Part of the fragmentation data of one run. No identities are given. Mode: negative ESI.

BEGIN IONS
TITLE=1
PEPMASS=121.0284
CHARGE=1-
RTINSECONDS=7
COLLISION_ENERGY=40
74.8396 10
119.2257 11
121.0285 100
END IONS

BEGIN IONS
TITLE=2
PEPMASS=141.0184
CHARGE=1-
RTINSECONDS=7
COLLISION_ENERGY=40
76.4441 80
77.2003 97
104.7657 100
105.8740 86
121.1209 89
END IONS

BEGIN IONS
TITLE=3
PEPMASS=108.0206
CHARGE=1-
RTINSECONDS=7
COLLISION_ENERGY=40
56.3528 21
56.4377 20
74.3537 19
98.3695 17
101.4852 17
108.0208 100
END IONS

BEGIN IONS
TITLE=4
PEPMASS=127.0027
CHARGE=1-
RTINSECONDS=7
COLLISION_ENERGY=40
51.1224 87
54.7051 93
62.0959 85
77.2776 89
105.9933 100
END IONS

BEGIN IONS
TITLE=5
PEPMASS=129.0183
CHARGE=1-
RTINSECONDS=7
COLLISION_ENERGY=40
51.1996 78
54.7772 84
62.3579 100
127.1001 79
END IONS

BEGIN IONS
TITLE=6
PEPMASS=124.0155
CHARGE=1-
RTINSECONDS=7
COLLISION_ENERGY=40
63.3309 88
67.4756 100
68.7230 87
81.8413 90
88.8829 89
107.1001 86
110.5989 99
113.4597 96
END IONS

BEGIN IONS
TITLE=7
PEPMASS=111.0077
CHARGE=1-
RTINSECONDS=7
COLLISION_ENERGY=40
50.0796 84
57.9252 77
62.9664 97
64.0456 88
65.0506 85
68.0525 90
70.8959 92
73.0766 86
75.9005 100
90.9926 84
103.9212 98
END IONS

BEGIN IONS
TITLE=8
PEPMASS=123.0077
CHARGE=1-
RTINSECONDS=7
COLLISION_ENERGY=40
63.0069 65
95.0136 91
98.8932 66
123.0083 100
END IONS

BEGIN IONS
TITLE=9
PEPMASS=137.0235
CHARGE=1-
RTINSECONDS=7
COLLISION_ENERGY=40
53.9515 74
75.0892 80
79.9289 76
87.0247 81
88.9093 75
101.0453 74
101.9686 81
111.8755 84
112.0395 79
115.8681 71
120.1084 90
126.9907 84
134.0733 100
END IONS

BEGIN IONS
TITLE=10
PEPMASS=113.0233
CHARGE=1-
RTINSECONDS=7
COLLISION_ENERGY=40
52.8692 97
57.2638 95
61.1006 84
67.4094 100
73.7469 93
75.7029 95
89.2806 94
90.8353 99
END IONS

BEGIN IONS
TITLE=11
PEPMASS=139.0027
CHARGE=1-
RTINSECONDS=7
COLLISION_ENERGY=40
63.7815 94
65.9945 94
81.4907 91
83.4781 98
86.6877 97
89.7259 84
112.2183 88
112.3653 100
117.3070 100
END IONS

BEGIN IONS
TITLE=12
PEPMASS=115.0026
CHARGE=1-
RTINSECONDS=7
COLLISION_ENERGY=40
51.4299 98
59.9488 83
62.3570 100
63.1727 63
70.4045 71
98.0028 73
99.5324 81
END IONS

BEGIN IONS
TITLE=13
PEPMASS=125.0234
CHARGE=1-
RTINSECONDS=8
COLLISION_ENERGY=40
60.0081 81
69.0230 100
69.9705 95
70.3166 91
97.7089 100
120.3061 98
END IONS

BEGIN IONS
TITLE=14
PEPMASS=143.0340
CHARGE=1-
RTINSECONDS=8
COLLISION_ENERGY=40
50.0686 63
58.3719 64
62.3533 100
73.4076 76
99.5606 79
END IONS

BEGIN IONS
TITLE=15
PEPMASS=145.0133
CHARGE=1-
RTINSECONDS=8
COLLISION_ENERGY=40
98.4426 100
106.9657 77
110.9387 81
123.2180 75
130.2203 83
133.6613 81
END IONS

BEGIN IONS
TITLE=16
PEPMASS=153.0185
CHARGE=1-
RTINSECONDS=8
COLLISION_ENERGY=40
62.3740 100
63.9382 59
86.6924 55
111.2987 54
149.7019 59
END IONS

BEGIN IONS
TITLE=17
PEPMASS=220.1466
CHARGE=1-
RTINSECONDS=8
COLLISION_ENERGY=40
62.3873 16
65.6628 10
73.4732 11
83.7709 9
111.4101 13
201.0180 12
216.4261 100
END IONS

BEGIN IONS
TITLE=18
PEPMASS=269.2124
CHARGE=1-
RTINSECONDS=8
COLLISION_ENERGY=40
60.0031 20
71.0962 21
269.2159 100
END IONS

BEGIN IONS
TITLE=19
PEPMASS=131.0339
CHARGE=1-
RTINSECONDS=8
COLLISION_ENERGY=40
51.2953 94
62.3634 100
70.3305 87
93.6792 80
END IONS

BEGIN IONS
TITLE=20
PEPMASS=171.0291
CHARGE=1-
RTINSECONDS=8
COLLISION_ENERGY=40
59.0130 35
73.0290 25
83.0133 29
83.0499 55
99.0083 47
109.0661 60
111.0085 71
112.0167 22
112.9880 30
127.0403 21
127.0770 37
127.1126 27
139.0043 20
153.0927 28
171.0293 100
END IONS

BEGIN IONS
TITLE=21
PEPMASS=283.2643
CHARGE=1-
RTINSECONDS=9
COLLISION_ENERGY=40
52.7710 6
55.1973 5
58.8819 5
62.3618 6
62.3654 7
91.6655 4
97.6328 5
108.3112 5
139.4346 6
219.5297 10
219.5554 21
283.2645 100
END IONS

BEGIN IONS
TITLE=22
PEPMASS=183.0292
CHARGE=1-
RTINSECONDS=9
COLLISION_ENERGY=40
69.0340 34
85.0284 50
95.0135 29
97.0288 41
108.1395 26
111.0193 31
111.0442 60
124.0162 38
139.0395 51
139.0764 87
139.1118 32
152.9842 31
155.0343 30
165.0559 37
168.0069 97
168.0435 51
183.0309 100
END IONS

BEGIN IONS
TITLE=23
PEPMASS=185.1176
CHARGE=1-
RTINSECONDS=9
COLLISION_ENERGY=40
54.0832 10
59.0130 11
59.9284 9
65.0024 12
71.0131 9
96.9928 9
123.0816 16
127.0044 10
141.0930 25
185.1179 100
END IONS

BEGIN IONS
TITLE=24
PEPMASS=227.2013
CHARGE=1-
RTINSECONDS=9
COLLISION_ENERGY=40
51.0317 16
134.1726 13
158.0383 13
227.2018 100
END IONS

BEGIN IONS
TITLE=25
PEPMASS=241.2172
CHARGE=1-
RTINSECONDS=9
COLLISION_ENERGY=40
52.3362 19
62.1427 22
76.5891 22
82.5397 19
119.4238 20
122.4693 24
131.4881 19
165.0229 20
203.0570 24
221.5346 77
241.2175 100
END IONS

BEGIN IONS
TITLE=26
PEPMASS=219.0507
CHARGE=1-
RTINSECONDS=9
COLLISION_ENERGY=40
52.5053 41
62.3626 59
75.0078 100
81.4757 43
158.3402 52
170.6494 44
187.2948 50
END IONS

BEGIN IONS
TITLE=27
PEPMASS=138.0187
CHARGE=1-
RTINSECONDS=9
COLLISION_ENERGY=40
51.3882 93
53.5730 70
53.7848 79
54.4932 100
56.4028 91
72.3090 80
72.5185 77
73.0832 89
83.6042 72
113.9917 80
132.9049 79
END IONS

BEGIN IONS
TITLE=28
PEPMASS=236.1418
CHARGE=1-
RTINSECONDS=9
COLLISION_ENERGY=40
155.8151 14
188.8484 13
221.1193 18
236.1412 100
END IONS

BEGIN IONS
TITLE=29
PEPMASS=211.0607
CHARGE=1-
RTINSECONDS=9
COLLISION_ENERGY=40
211.0290 48
211.0632 84
211.1001 58
211.1352 100
211.1701 56
END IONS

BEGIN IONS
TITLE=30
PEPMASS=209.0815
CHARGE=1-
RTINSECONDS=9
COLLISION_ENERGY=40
50.0628 39
142.9924 53
179.0004 47
209.0836 100
END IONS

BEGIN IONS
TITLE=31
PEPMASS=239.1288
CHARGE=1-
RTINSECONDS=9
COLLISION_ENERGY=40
84.8887 45
227.1653 54
229.8680 48
239.1317 100
END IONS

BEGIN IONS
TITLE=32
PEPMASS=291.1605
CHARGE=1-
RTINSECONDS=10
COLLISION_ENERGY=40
57.0041 70
66.9209 76
210.8204 100
291.1619 93
END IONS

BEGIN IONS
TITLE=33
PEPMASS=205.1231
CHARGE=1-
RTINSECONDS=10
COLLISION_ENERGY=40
127.1598 28
148.0535 37
205.1258 100
END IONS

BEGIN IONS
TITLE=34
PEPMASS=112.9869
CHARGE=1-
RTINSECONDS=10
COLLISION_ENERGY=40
60.4442 90
67.3835 95
76.8454 97
81.1483 87
84.5018 100
END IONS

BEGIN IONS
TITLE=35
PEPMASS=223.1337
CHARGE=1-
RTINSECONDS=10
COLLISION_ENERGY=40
50.0261 16
127.0898 16
223.1331 100
END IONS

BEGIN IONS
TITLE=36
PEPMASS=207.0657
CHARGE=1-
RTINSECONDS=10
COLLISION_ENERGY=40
120.0997 34
161.0466 100
177.0187 59
187.0002 37
192.0445 67
207.0674 75
END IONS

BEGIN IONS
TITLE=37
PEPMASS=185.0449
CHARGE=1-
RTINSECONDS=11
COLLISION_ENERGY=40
59.0128 55
75.0068 45
97.0298 48
97.0657 62
123.0812 100
141.0555 63
141.0921 81
153.0205 67
185.0472 93
END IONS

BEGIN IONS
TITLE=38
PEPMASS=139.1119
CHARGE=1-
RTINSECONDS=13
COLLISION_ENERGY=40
62.3517 100
73.5950 89
77.3251 86
93.2396 75
99.5535 92
113.1705 84
127.7033 86
END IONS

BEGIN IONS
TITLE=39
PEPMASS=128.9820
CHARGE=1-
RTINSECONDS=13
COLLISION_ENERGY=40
62.3479 100
64.6508 53
82.8262 52
86.1270 56
89.1422 56
110.3627 49
112.2975 59
END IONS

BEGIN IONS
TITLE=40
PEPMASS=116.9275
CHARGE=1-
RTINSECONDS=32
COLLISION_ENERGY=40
73.9381 6
99.9257 26
110.9059 6
116.9274 100
END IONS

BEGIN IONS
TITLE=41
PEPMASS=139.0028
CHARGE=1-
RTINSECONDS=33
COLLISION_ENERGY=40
65.4368 100
71.3737 79
74.7309 86
102.0685 83
END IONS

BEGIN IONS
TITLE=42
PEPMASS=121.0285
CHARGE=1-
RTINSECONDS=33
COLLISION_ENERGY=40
62.3503 6
93.8683 5
121.0285 100
END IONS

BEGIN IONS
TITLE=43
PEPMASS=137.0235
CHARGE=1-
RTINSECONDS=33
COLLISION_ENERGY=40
60.8327 86
61.4341 100
81.7704 81
96.3342 85
END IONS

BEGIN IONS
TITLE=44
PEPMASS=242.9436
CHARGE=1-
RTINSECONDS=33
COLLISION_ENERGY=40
118.9653 14
146.9604 71
174.9555 100
END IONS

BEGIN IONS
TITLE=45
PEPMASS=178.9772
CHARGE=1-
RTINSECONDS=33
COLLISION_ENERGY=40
90.9970 39
110.9748 3
122.9581 11
134.9870 100
135.0447 3
150.9533 33
178.9773 35
END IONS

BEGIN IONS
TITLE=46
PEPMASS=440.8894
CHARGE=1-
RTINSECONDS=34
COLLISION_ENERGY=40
60.9863 12
63.9571 15
101.1130 14
129.8531 14
146.9619 51
174.9553 100
300.9844 25
304.9140 84
305.3676 15
END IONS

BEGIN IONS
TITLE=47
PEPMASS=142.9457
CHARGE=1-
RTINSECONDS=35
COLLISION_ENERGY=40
56.6408 80
60.0076 82
60.6755 78
62.4117 100
62.4148 90
65.2353 70
70.4092 85
74.6677 72
77.5953 68
88.3778 68
114.9287 80
118.4171 77
130.5201 87
END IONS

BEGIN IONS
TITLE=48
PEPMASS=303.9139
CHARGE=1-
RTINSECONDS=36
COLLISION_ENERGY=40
71.9086 42
103.9190 41
157.9958 36
215.2620 84
300.9783 100
END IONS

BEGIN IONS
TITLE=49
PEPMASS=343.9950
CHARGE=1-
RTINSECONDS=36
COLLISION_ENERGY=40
52.0331 50
90.0803 59
113.8645 57
144.0573 56
215.2286 68
300.0067 70
343.9984 100
END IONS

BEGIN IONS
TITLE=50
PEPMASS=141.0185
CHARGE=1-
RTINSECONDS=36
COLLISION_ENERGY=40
52.1146 77
52.8123 78
62.3920 100
END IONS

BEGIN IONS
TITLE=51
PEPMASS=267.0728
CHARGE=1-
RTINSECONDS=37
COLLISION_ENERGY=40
58.9767 41
69.0003 53
76.0422 57
129.9048 48
198.9380 100
219.8469 53
220.8481 84
249.1535 51
END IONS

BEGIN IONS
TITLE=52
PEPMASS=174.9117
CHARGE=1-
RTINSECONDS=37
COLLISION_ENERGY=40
118.9652 30
146.9603 100
END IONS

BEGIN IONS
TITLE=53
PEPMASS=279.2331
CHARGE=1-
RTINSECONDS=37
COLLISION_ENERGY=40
69.0510 19
70.9753 21
208.8483 20
279.2329 100
END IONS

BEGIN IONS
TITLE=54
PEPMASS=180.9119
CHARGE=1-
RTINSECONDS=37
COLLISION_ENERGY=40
59.0127 5
68.9951 4
71.0133 5
85.0291 2
89.0231 7
92.9188 42
92.9927 43
101.0232 8
112.9845 37
136.9089 31
136.9826 100
137.0246 2
151.0027 8
152.9170 8
163.0616 3
166.0265 15
180.9147 4
END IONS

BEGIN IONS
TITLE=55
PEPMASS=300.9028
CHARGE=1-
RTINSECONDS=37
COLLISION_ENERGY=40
136.9320 15
164.9284 53
188.9435 13
216.0913 27
216.1160 100
END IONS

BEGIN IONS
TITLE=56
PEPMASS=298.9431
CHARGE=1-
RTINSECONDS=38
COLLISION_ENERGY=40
79.9571 20
98.9557 8
158.8124 6
192.9310 7
216.0014 10
216.0506 8
252.8991 14
298.9435 100
END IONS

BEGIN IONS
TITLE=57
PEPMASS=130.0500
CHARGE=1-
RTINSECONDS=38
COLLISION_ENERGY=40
59.8605 87
64.9551 76
96.7237 100
100.8371 83
111.7220 96
END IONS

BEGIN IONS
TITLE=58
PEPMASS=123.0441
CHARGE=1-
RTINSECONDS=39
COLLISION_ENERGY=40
56.2066 63
61.5508 62
62.3605 100
74.3821 64
81.1853 66
112.9816 68
118.9503 64
END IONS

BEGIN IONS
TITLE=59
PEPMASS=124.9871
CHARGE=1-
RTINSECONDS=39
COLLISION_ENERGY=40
51.1170 86
56.9887 96
62.3598 100
END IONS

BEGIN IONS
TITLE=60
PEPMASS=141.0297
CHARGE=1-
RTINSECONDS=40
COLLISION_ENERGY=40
56.6538 98
57.9574 85
62.0639 92
98.5833 89
98.7984 100
123.5904 86
132.6683 90
END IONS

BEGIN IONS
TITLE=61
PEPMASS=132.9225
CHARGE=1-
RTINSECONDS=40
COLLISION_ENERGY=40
56.7563 73
57.2159 77
58.8232 76
62.4007 99
62.4042 95
65.2501 100
82.0173 72
END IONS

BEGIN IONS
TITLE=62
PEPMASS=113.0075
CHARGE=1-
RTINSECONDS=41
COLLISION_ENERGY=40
62.3442 100
END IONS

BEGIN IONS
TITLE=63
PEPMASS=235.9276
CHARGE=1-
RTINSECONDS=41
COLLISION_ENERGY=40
59.9673 29
103.9202 30
147.9418 31
220.0185 44
220.0438 100
END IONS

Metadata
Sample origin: Triticum aestivum
Mass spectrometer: Thermo Q Exactive HF-X Orbitrap
Preparation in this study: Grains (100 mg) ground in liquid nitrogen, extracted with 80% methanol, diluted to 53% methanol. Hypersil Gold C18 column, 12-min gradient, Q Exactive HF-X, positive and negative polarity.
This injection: extract: 80% methanol; method: negative polarity, C18; strain: Zhengmai 7698; material: grain; cultivar: ZM7698
Data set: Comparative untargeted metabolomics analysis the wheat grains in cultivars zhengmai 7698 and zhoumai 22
